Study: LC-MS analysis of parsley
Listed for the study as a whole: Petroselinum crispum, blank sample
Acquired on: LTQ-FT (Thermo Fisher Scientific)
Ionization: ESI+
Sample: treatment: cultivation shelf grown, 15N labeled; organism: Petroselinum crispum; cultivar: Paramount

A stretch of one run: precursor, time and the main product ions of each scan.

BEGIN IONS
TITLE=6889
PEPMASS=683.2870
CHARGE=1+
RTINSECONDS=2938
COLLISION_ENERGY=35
286.129 9
287.251 7
301.162 80
302.168 90
303.262 8
467.335 14
493.335 10
511.244 8
524.462 10
525.286 30
549.335 25
550.207 78
551.221 13
596.161 8
633.406 12
647.308 8
650.327 30
651.298 100
END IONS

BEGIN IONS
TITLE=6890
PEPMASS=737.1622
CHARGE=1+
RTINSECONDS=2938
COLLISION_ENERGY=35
271.136 100
433.117 5
475.230 3
489.198 5
519.189 62
651.151 17
693.137 3
719.126 4
END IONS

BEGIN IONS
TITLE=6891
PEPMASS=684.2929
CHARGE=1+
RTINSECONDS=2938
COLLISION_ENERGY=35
301.178 6
302.132 5
303.153 4
403.325 4
467.274 13
493.241 9
511.145 8
525.231 31
526.244 5
551.244 5
607.346 4
615.288 4
623.369 3
633.280 11
647.261 9
651.306 100
652.285 15
665.256 4
END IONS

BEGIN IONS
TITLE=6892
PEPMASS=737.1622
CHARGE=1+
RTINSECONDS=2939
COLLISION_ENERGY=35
271.094 100
272.198 5
433.174 4
475.190 3
489.170 5
519.154 67
520.191 4
651.134 17
693.188 4
719.167 3
END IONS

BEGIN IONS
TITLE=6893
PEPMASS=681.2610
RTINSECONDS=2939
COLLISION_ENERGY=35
258.154 3
286.122 10
301.114 100
433.275 3
463.171 3
505.231 2
549.128 57
595.172 4
END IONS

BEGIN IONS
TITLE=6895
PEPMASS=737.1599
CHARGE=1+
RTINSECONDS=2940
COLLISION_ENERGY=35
271.082 100
433.234 5
475.219 3
489.174 4
519.142 62
651.126 17
693.147 3
719.167 4
END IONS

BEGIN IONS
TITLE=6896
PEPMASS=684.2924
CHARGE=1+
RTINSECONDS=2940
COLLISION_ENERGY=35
301.123 7
302.144 6
403.243 5
467.314 15
468.402 7
493.227 12
494.268 5
511.185 11
525.242 33
526.307 17
552.252 5
615.272 5
633.337 13
634.319 8
647.253 8
648.341 6
651.324 100
652.281 62
END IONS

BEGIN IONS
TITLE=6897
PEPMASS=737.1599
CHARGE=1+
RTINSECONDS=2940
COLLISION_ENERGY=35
271.133 100
272.215 6
433.142 4
475.252 3
489.144 5
519.185 65
520.201 6
651.190 16
652.186 2
693.179 3
719.163 4
END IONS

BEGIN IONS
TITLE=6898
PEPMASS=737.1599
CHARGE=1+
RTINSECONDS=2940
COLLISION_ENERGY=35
271.136 100
272.120 77
273.137 2
433.187 3
434.187 5
476.206 5
489.231 3
490.287 8
502.264 2
519.288 40
520.194 83
521.290 3
651.336 5
652.154 26
694.094 5
720.216 9
END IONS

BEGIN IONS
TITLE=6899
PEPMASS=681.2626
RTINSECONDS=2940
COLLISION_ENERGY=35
258.202 2
286.162 9
301.141 100
433.297 3
463.138 3
505.172 3
549.156 55
595.126 4
663.090 3
END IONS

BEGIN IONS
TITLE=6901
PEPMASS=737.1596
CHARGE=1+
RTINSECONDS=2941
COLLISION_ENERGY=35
271.100 100
272.107 82
273.134 11
433.085 3
434.207 4
476.176 3
489.156 3
490.235 7
502.252 3
519.171 30
520.136 84
521.152 16
651.651 10
652.272 19
653.218 4
694.167 4
720.285 6
END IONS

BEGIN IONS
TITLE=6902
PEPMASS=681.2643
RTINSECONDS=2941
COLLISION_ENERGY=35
258.191 2
286.225 10
301.096 100
433.194 3
463.198 3
505.222 2
549.113 54
595.112 4
663.312 3
END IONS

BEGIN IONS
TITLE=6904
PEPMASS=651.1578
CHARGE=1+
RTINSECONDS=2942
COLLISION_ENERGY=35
271.006 72
272.128 40
273.196 36
309.718 14
404.324 12
434.787 14
450.320 11
468.427 21
479.470 11
499.161 15
520.236 86
521.082 49
555.317 13
566.118 11
609.738 18
634.073 30
635.263 100
639.445 17
END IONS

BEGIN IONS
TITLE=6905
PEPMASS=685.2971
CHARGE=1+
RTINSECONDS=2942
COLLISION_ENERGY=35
303.221 6
468.309 12
469.320 7
494.226 10
495.320 7
512.101 8
525.337 13
526.232 29
527.309 19
553.205 6
616.357 6
634.326 9
635.294 9
648.186 7
649.360 6
652.272 100
653.297 92
667.248 6
END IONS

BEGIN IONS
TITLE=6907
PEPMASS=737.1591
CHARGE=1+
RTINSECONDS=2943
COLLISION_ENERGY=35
271.098 100
272.138 80
273.088 12
433.230 3
434.121 4
476.356 2
489.257 3
490.255 8
491.261 2
519.262 38
520.227 78
521.203 22
651.065 4
652.125 24
653.248 8
694.164 5
720.175 7
721.153 3
END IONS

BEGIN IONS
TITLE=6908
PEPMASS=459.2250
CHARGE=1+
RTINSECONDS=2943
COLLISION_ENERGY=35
133.061 6
135.004 15
175.108 24
187.061 2
193.078 41
211.132 100
230.968 5
423.096 21
431.317 2
441.087 29
END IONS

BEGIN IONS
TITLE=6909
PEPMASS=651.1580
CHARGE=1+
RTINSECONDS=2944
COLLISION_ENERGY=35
271.138 72
272.174 100
273.136 74
287.320 11
318.051 9
404.422 6
435.272 7
467.153 8
468.486 7
519.322 12
520.211 12
521.279 84
567.232 6
608.576 11
621.487 6
623.440 10
634.838 20
635.462 38
END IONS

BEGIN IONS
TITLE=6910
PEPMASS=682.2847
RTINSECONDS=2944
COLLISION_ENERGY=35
258.142 3
286.239 10
301.153 100
302.284 3
433.270 3
463.151 4
505.251 3
549.177 60
550.281 3
595.086 7
END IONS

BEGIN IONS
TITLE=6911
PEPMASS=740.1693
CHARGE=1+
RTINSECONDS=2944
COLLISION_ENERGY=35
271.095 100
272.092 70
273.067 50
274.188 3
433.121 3
434.259 3
435.140 4
477.250 4
491.250 7
519.142 24
520.169 37
521.164 85
522.256 9
652.183 5
653.152 30
654.243 4
695.193 6
721.178 8
END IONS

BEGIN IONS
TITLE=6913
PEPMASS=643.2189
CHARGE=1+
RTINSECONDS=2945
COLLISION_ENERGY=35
205.065 3
235.183 4
253.112 14
271.229 2
399.328 2
417.189 7
435.174 43
461.228 2
479.262 13
599.174 100
END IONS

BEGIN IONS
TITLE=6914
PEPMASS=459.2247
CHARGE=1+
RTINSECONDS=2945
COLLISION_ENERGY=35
132.917 4
135.057 12
175.147 23
193.035 35
211.027 100
231.058 2
423.210 14
441.171 22
END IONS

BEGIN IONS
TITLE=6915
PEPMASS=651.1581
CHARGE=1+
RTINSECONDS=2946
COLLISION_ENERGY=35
271.110 69
272.040 71
273.136 55
314.844 6
342.047 3
369.255 6
403.347 4
435.190 3
469.832 7
485.173 4
493.349 4
519.278 9
520.216 21
521.109 100
567.274 9
621.235 6
634.294 6
635.260 36
END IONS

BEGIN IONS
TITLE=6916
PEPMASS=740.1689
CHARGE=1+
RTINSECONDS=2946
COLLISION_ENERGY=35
271.071 100
272.141 73
273.179 46
274.123 4
433.204 3
435.269 4
477.221 5
490.259 4
491.311 7
519.200 25
520.195 38
521.168 78
522.197 12
652.221 5
653.169 28
654.232 5
695.238 7
721.212 9
END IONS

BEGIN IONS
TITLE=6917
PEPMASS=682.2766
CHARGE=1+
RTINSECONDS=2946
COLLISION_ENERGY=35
258.202 2
286.175 9
301.162 100
302.182 6
433.233 3
463.115 4
505.179 3
549.182 58
550.160 5
595.085 7
END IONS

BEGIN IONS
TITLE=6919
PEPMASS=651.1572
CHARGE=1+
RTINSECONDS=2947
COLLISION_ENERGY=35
271.110 100
433.220 5
475.183 4
519.169 63
565.143 6
END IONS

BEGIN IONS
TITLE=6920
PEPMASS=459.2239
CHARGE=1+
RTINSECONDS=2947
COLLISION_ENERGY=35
133.099 3
135.089 16
175.045 25
193.109 36
211.071 100
230.950 2
423.108 16
441.082 20
END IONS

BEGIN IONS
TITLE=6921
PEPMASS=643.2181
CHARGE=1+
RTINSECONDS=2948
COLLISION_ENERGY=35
205.072 6
235.144 4
253.063 13
271.244 2
297.147 3
417.168 7
435.268 42
461.337 4
479.205 12
599.138 100
END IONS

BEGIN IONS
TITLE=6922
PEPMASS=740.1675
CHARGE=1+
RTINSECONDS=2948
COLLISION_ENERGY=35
271.121 100
272.148 65
273.089 45
433.093 4
434.113 3
435.227 4
477.226 4
490.230 5
491.274 7
519.163 26
520.174 37
521.124 85
522.158 7
651.283 3
653.030 30
654.196 3
695.128 6
721.196 8
END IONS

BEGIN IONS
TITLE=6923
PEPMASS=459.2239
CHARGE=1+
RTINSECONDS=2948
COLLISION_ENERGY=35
133.036 3
134.157 5
135.083 15
136.046 6
175.058 21
181.115 3
193.075 34
194.108 27
211.067 100
212.061 79
231.131 4
423.102 9
424.153 21
441.170 23
442.179 27
END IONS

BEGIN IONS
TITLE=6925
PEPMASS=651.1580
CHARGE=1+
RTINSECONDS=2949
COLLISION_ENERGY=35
271.086 100
403.174 2
433.150 5
475.227 4
519.156 65
565.214 6
END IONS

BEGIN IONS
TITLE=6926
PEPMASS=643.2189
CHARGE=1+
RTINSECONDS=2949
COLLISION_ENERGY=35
205.137 4
235.097 4
253.129 15
271.237 3
297.124 3
417.221 6
435.168 43
461.215 3
479.315 11
497.294 2
599.125 100
END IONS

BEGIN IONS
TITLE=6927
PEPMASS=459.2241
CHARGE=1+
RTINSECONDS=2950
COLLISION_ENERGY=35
133.159 5
134.082 4
135.083 15
136.122 7
175.052 21
176.080 15
193.089 33
194.123 23
211.044 100
212.069 70
230.958 3
423.284 7
424.173 22
441.162 17
442.234 23
END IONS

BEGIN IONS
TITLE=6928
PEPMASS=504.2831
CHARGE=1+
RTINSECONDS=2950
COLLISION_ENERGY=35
193.170 2
211.178 12
441.176 4
459.119 100
END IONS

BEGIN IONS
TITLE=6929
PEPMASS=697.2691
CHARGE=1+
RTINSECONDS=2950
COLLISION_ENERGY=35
452.755 11
481.236 24
507.347 13
538.429 11
539.243 53
548.386 7
549.408 69
565.337 13
605.436 12
620.344 9
636.393 9
637.288 33
647.321 11
661.269 13
664.359 59
665.413 100
678.569 7
679.396 32
END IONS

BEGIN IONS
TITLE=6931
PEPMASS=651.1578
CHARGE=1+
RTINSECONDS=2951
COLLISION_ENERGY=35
271.125 100
403.259 2
433.131 5
475.185 4
519.233 65
565.182 7
END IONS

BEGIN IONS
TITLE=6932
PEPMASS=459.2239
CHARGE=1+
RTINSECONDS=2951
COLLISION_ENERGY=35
133.007 4
134.024 3
135.096 14
136.067 7
175.067 23
176.078 18
193.077 32
194.128 32
211.058 100
212.093 77
231.032 5
232.033 2
423.103 8
424.215 27
441.103 14
442.098 29
450.806 3
END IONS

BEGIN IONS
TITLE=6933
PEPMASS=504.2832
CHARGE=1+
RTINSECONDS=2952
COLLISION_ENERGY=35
211.134 13
423.387 2
441.097 3
459.038 100
END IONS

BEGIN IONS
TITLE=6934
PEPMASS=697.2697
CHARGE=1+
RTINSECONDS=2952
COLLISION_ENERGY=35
481.263 19
507.231 8
525.181 6
538.385 7
539.257 41
548.472 11
549.380 29
565.062 5
605.011 16
621.243 6
636.230 5
637.344 16
647.278 9
661.406 9
664.253 34
665.340 100
678.416 11
679.492 15
END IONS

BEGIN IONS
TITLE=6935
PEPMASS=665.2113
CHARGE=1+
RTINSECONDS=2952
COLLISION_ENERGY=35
271.088 100
433.093 65
503.252 8
519.218 8
632.190 10
633.389 16
647.336 5
END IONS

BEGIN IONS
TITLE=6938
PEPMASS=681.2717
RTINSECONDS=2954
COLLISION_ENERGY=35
258.087 3
286.221 10
301.145 100
433.327 2
463.197 4
505.143 3
549.139 53
595.119 6
663.261 3
END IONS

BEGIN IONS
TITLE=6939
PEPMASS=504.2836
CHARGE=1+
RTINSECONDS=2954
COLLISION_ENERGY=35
193.215 2
211.092 14
423.312 3
441.128 3
459.117 100
END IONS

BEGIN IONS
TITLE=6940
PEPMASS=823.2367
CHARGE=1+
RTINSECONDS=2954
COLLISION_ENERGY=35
271.115 54
433.232 8
475.134 3
519.237 100
557.202 2
575.261 7
805.341 4
END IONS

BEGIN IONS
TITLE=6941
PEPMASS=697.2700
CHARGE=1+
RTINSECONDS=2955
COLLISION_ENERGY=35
481.376 11
507.259 17
524.708 5
538.308 3
539.336 34
541.251 4
548.772 5
549.498 22
565.357 5
605.198 7
621.367 4
637.350 14
647.370 13
661.266 9
664.319 18
665.370 100
678.294 5
679.372 19
END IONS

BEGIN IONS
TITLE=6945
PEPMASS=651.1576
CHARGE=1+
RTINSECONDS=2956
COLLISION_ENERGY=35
271.152 100
403.335 3
433.179 5
475.211 3
519.184 69
565.116 7
END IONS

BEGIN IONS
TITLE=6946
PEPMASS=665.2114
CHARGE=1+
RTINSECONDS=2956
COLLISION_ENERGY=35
271.070 100
433.102 70
503.206 8
632.215 2
END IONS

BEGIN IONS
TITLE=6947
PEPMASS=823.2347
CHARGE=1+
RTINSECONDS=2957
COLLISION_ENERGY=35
271.083 58
433.188 7
475.250 3
519.148 100
575.323 8
805.328 3
END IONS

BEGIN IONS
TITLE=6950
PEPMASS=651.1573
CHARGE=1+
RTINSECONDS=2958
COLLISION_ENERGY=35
271.115 100
403.293 2
433.162 5
475.234 4
519.167 71
565.175 7
END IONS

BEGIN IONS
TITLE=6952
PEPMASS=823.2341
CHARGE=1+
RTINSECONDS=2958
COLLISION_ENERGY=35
271.078 58
433.121 8
475.160 3
519.165 100
575.282 7
805.348 3
END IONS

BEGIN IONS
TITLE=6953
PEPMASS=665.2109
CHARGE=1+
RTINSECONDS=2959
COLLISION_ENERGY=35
271.093 100
272.210 20
433.120 73
434.111 24
503.213 9
504.267 4
END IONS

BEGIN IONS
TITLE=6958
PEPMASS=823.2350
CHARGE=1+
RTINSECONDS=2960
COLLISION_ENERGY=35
271.062 51
433.162 7
475.224 2
519.184 100
575.333 6
805.278 2
END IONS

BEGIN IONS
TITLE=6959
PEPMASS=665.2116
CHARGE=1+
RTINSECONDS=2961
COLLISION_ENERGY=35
271.100 100
272.214 10
433.103 80
434.193 10
503.195 10
END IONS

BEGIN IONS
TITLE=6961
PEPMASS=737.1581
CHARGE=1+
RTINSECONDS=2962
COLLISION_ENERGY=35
271.096 100
433.111 4
475.275 2
489.186 6
519.147 53
605.124 3
651.133 10
719.118 3
END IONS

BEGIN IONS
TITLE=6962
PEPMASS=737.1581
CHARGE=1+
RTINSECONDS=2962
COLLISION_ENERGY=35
271.102 100
272.184 4
433.187 3
475.189 2
489.174 6
519.192 59
520.216 4
605.138 3
651.156 11
719.157 2
END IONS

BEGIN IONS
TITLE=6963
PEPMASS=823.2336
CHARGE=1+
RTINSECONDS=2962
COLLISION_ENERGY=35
271.113 48
433.220 7
475.238 2
519.143 100
575.231 6
805.247 2
END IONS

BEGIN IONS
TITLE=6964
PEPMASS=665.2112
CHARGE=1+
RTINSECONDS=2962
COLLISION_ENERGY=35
271.092 100
272.196 7
433.115 86
434.142 8
503.216 10
504.236 2
END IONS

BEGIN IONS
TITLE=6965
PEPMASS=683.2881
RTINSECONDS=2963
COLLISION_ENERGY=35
301.106 48
302.135 39
303.166 30
467.362 10
493.318 8
511.206 5
525.225 26
549.165 8
550.178 12
551.249 45
597.115 6
607.354 6
615.212 4
623.233 5
633.363 9
647.326 6
651.330 100
665.348 7
END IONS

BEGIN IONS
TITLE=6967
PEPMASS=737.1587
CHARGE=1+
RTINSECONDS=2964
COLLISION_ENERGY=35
271.104 100
433.138 4
475.267 2
489.265 5
519.140 48
605.240 8
651.224 10
719.195 2
END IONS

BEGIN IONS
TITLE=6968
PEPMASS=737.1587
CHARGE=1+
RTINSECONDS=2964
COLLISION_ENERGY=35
271.112 100
272.207 5
433.130 3
475.117 2
489.177 5
519.152 53
520.183 5
605.154 9
651.136 11
719.171 2
END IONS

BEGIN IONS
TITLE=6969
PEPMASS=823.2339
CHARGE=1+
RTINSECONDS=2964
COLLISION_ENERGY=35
271.113 52
433.208 7
475.243 2
519.164 100
575.236 6
805.205 2
END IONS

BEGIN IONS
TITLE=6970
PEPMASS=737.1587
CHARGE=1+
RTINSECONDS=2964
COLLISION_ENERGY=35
271.087 100
272.130 71
273.170 12
433.313 3
434.205 3
476.159 4
489.221 2
490.271 6
519.292 27
520.177 57
521.228 16
605.255 3
606.163 14
607.144 4
652.169 13
653.198 6
694.109 3
720.173 3
END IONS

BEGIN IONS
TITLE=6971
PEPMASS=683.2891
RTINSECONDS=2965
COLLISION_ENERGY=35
286.099 4
287.106 4
301.139 42
302.158 27
303.094 27
467.350 8
493.266 8
511.203 4
525.303 24
549.196 6
550.178 11
551.251 37
597.200 5
607.344 8
633.268 9
647.292 4
651.273 100
665.383 4
END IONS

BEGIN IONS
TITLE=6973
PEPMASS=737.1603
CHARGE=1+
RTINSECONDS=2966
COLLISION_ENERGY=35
271.119 100
433.115 4
475.255 2
489.214 4
519.155 43
605.111 19
651.112 10
719.081 2
END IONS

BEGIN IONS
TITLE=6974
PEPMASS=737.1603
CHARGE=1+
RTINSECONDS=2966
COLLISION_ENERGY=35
271.086 100
272.107 5
433.122 4
475.242 2
489.161 4
519.115 49
520.235 4
605.130 21
651.123 11
END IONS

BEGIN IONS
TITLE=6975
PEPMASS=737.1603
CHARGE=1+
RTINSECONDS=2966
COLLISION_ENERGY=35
271.136 100
272.092 65
273.064 15
433.165 3
434.118 5
489.165 3
490.224 5
519.154 23
520.151 53
521.120 20
605.183 4
606.186 23
607.140 10
651.181 2
652.119 12
653.217 4
694.216 2
720.036 3
END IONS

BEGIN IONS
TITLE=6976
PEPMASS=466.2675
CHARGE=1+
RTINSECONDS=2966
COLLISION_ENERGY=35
222.903 2
258.841 29
269.228 2
294.970 100
299.179 5
313.337 6
317.272 96
329.936 4
385.335 2
392.990 3
398.290 7
430.328 5
447.405 3
448.408 13
END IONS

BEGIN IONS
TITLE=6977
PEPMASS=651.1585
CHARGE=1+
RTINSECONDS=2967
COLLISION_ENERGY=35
271.128 100
272.083 69
273.089 58
405.128 3
435.199 6
475.390 2
477.168 4
519.174 16
520.160 33
521.147 96
566.536 4
567.253 13
609.207 3
634.810 5
635.479 14
END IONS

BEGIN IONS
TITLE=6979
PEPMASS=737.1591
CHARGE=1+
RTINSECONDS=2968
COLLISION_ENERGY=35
271.142 100
272.094 71
273.173 14
433.281 2
434.207 3
476.210 3
489.324 2
490.205 4
519.222 19
520.158 50
521.214 15
605.133 9
606.205 41
607.224 12
651.224 3
652.136 11
653.144 5
720.120 4
END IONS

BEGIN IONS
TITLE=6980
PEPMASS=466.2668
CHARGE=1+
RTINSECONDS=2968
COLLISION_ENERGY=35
240.871 3
258.197 8
258.842 26
294.957 100
311.963 6
312.703 8
317.102 81
329.864 7
395.200 2
398.300 7
403.023 2
421.379 5
429.026 3
435.207 4
447.219 4
448.338 17
452.322 3
457.472 2
END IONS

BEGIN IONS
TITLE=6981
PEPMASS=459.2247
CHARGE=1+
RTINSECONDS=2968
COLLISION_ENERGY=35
132.982 8
135.098 13
175.093 27
193.087 42
211.093 100
230.854 3
304.971 2
317.295 3
335.158 3
371.324 4
387.227 4
399.471 8
415.409 10
423.172 21
429.256 3
440.523 3
441.301 63
442.075 3
END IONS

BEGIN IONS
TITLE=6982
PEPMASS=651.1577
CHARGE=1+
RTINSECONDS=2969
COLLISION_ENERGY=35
271.101 100
272.078 63
273.125 51
433.123 3
434.169 4
435.204 7
476.122 2
477.126 7
519.117 20
520.168 35
521.154 86
565.069 3
567.253 8
609.385 2
635.244 13
END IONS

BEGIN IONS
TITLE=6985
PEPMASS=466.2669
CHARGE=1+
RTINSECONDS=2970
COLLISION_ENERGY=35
247.821 2
258.840 23
294.355 11
295.037 87
312.784 15
317.206 100
330.290 3
398.282 11
447.300 2
448.403 11
END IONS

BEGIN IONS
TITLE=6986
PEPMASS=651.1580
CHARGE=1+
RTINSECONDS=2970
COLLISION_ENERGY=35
271.098 100
272.088 72
273.140 56
403.144 2
433.166 3
435.154 7
477.264 5
519.178 20
520.172 31
521.169 100
567.243 12
609.312 3
635.457 11
END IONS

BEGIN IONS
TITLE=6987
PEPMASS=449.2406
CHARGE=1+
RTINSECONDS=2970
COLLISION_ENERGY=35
203.252 7
257.140 10
259.100 8
287.234 14
335.084 7
348.235 7
354.133 8
368.390 7
369.976 6
380.946 10
387.340 34
399.358 7
403.184 6
405.188 18
406.217 8
417.186 7
421.387 7
431.280 100
END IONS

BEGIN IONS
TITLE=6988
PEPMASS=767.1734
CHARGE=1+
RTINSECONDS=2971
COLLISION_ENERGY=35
258.148 4
286.099 4
301.115 100
463.130 6
505.150 6
519.317 9
531.220 2
549.175 65
681.171 26
723.382 3
748.547 3
749.272 8
END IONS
